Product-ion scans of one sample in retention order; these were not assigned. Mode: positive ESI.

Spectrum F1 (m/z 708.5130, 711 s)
607.3920 100
551.3306 84
663.4543 82
495.2661 57
664.4583 48
608.3937 42
552.3334 39
496.2707 18
665.4625 11
439.2083 9
609.3974 7
553.3375 7
708.5197 4
497.2688 3
551.2136 2
607.2723 2
148.9996 2
666.4670 2
607.4706 2
610.4007 2

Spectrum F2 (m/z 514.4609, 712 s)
514.4617 100
414.4081 4
415.4106 2

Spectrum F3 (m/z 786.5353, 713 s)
184.0737 100
124.0870 78
125.0826 45
601.5173 20
599.5013 20
784.5828 15
607.3902 11
663.4578 11
600.5080 10
185.0758 9
337.1613 8
575.5005 8
551.3264 7
495.2647 7
602.5269 6
123.0929 6
183.0422 5
339.1567 5
659.6013 5
608.3910 4
574.4838 4
664.4607 4
184.0391 4
552.3334 3
127.0836 3
573.4872 3
333.1996 3
340.1654 3

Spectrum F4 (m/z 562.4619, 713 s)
562.4628 100
560.5062 5
559.5184 3
414.4093 3
559.3794 2

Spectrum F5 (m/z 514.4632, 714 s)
514.4622 100
414.4155 4
512.4510 1
415.4211 1

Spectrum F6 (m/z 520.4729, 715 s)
476.4471 100
520.4719 45
477.4490 32
517.4805 26
198.1161 9
478.4522 8
518.4800 7

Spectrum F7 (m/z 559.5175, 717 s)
559.5184 100
414.4051 1

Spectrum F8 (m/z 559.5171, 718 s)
559.5176 100
559.3787 2

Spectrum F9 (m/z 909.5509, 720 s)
631.2529 100
909.5517 89
632.2549 45
581.2168 11
633.2580 8
613.2454 7
555.2364 6
582.2169 4
587.2627 4
599.2291 3
588.2706 3
572.2426 3
537.2269 3
571.2333 3
556.2290 2
634.2688 2
614.2386 2
538.2266 1
600.2145 1
573.2333 1
558.2231 1

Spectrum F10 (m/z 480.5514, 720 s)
480.5506 100

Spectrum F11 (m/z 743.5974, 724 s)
743.5957 100
335.2178 38
148.9978 32
741.5799 28
333.2051 23
621.4882 19
599.5043 15
336.2222 10
600.5049 8
622.4866 7
601.5184 7
573.4901 5
575.4987 4
623.4977 4
334.2080 4
167.0070 3
467.2570 3
465.2442 3
574.4993 2
466.2392 2
619.4711 2
602.5251 2
109.0999 2
740.5900 2
265.2548 2
301.2091 2
741.4803 1

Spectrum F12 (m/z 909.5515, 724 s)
631.2536 100
909.5501 77
632.2551 33
581.2139 12
633.2632 9
555.2344 7
613.2465 5
587.2589 4
537.2386 4
582.2189 4
572.2413 3
743.6017 2
634.2716 2

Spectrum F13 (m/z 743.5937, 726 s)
743.5947 100
335.2191 37
741.5806 26
148.9975 20
333.2028 16
621.4886 14
599.5027 10
336.2238 6
622.4893 6
601.5252 5
465.2368 5
334.2061 3
600.5054 3
573.4916 3
575.5054 3
602.5182 2
467.2548 2
623.5089 2
167.0060 2
619.4674 2
183.0487 1
95.0849 1
301.2124 1
620.4723 1
123.1166 1
137.1359 1
325.2076 1
265.2403 1

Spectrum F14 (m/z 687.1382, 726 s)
687.1350 100
380.2495 4
447.2913 4
685.4402 4
409.2650 3
438.2854 3
371.2335 3
313.1957 3

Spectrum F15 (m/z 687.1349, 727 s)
687.1360 100
525.3577 4
409.2666 4
685.4501 3

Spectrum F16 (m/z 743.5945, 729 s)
743.5952 100
335.2186 47
741.5844 21
148.9970 17
621.4875 14
333.2055 11
336.2218 11
599.5049 8
601.5226 3
334.2047 3
573.4926 3
622.4898 3
465.2295 3
600.5094 3
487.2255 2
167.0052 2
467.2606 2
575.4979 2
602.5211 1
623.5111 1
337.2268 1

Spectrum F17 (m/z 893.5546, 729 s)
539.2439 100
893.5570 39
540.2441 33
615.2556 33
616.2632 14
541.2485 7
583.2330 3
617.2589 3
614.2534 3
538.2330 2
615.1567 2
889.5812 2
555.2391 1
610.2711 1
584.2424 1
542.2338 1
570.2567 1
539.1376 1
550.2554 1

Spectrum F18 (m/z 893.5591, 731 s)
539.2433 100
893.5573 46
540.2454 38
615.2599 33
616.2598 12
541.2498 7
614.2487 4
583.2339 4
617.2706 2
584.2367 2
538.2308 2
542.2267 1
555.2313 1

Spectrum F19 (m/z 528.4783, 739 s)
528.4787 100
414.4093 3
415.4082 2

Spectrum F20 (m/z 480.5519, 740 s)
480.5513 100
254.2816 3
242.2896 2
256.2963 2
464.5194 2

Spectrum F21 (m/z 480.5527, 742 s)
480.5507 100
464.5154 2

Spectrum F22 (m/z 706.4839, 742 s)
706.4844 100
577.5062 5
380.2415 3
447.3036 3

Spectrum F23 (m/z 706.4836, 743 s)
706.4847 100
577.5058 4
389.2501 3
438.2806 3
496.3153 2

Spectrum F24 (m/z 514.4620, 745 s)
514.4626 100
414.4143 7
415.4147 2

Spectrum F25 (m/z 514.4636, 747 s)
514.4625 100
414.4125 5

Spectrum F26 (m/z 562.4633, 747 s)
562.4629 100
559.5156 15
560.5109 14
560.4247 5
515.3188 4
414.4109 3

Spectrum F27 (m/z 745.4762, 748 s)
148.9971 100
745.4760 47
743.4611 44
621.4861 42
599.5024 29
623.5028 28
465.2382 18
601.5206 18
622.4898 17
743.5955 11
167.0078 11
742.5881 11
301.2123 10
333.2034 9
600.5077 8
467.2557 7
624.5043 7
170.9776 6
323.1941 5
489.2396 4
575.5053 4
573.4944 4
469.2650 4
487.2233 4
95.0870 3
741.5914 3
121.1010 3
602.5259 3

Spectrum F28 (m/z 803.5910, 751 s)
803.5972 100
639.5485 74
640.5505 46
187.0361 41
800.4810 14
101.0722 13
146.9799 11
623.5052 6
205.0462 6
148.9994 6
641.5394 6
747.4905 5
785.5876 5
681.5752 4
801.4810 4
467.2563 3
619.4741 3

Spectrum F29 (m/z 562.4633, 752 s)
562.4623 100
560.5077 17
559.5168 15
414.4152 5
308.2961 4
518.4949 3

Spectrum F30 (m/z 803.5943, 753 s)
803.5935 100
639.5472 90
187.0360 44
640.5517 34
641.5560 14
800.4818 8
801.4862 7
101.0666 5
146.9776 4
205.0483 4
747.4881 4
785.5859 4
601.5128 3
799.4855 3
148.9962 3
621.5319 3

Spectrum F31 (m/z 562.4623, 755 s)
562.4619 100
560.5030 16
559.5182 11
518.4930 4
559.3809 3

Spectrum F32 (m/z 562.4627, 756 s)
562.4620 100
560.5131 14
559.5175 12
414.4093 6
518.4928 3
560.4391 3
559.4033 2

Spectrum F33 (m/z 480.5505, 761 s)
480.5521 100
254.2846 5

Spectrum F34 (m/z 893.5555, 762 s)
539.2433 100
893.5580 86
615.2561 52
540.2464 45
616.2647 18
541.2456 7
584.2356 6
583.2297 5
614.2493 4
617.2622 4

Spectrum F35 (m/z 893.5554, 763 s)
539.2446 100
893.5574 80
615.2596 56
540.2435 40
616.2643 27
541.2448 10
584.2345 5
614.2469 5
583.2335 4
617.2706 3

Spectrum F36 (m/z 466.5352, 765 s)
466.5356 100
464.4809 29
240.2326 5

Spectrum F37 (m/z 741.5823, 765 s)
741.5804 100
333.2039 46
148.9972 12
617.4600 10
334.2055 8
618.4533 7
595.4698 5
599.5044 4
739.5903 4
601.5284 3
573.4871 3
621.4802 3

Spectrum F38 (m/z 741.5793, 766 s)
741.5800 100
333.2032 48
148.9975 24
617.4572 17
334.2079 10
595.4717 9
618.4573 5
465.2367 5
599.5033 4
738.5184 4
621.4830 3
575.4987 3
601.5198 3
573.4933 2
739.5989 2

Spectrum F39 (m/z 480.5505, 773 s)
480.5515 100

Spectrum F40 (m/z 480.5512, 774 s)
480.5508 100
254.2839 3

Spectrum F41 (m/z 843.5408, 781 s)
565.2457 100
503.2437 39
566.2496 38
843.5466 24
504.2467 11
521.2585 8
567.2548 8
614.4816 4
505.2575 4
522.2619 3
613.4817 2
840.4949 2
564.2370 2
841.4941 2
615.4870 2
124.0886 2
491.2035 1
772.4809 1
595.4830 1
565.1533 1

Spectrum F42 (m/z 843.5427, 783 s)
565.2446 100
566.2484 41
503.2433 39
843.5448 27
504.2486 15
521.2545 9
567.2529 9
613.4797 4
614.4840 4
522.2549 3
564.2449 3
505.2525 3
615.4937 3
565.1450 2
840.5000 2
491.2093 2
501.2389 1
841.5017 1
503.1587 1

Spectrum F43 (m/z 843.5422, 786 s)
565.2451 100
503.2446 41
566.2480 39
843.5400 22
614.4847 16
504.2491 15
613.4805 12
615.4929 10
521.2541 8
567.2528 7
840.5017 4
522.2587 4
841.5066 4
505.2527 3
564.2367 3
616.4957 3
375.2494 2
353.2656 2
124.0885 1
491.2075 1
839.4932 1

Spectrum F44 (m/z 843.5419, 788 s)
614.4830 100
613.4805 76
565.2441 56
615.4904 55
840.4985 31
503.2457 23
841.5020 22
566.2509 18
375.2505 17
843.5358 15
616.4998 14
353.2689 10
780.5527 8
376.2579 7
504.2510 7
839.4984 6
354.2704 6
617.5099 6
580.2873 6
184.0713 5
602.2679 5
618.5152 4
313.2709 4
521.2627 4
597.4834 4
377.2580 4
301.2128 4
601.2652 4

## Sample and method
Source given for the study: food metagenome
MS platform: maXis
Run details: setting: solid material, frozen; food category: food_source_plant; material: Cilantro_raw; extract: ethanol-water (19:1); method: C18 reverse phase UHPLC, ESI positive, Bruker maXis impact HD
Study: GFOP - Food - Beverage - Data set 1
Tags: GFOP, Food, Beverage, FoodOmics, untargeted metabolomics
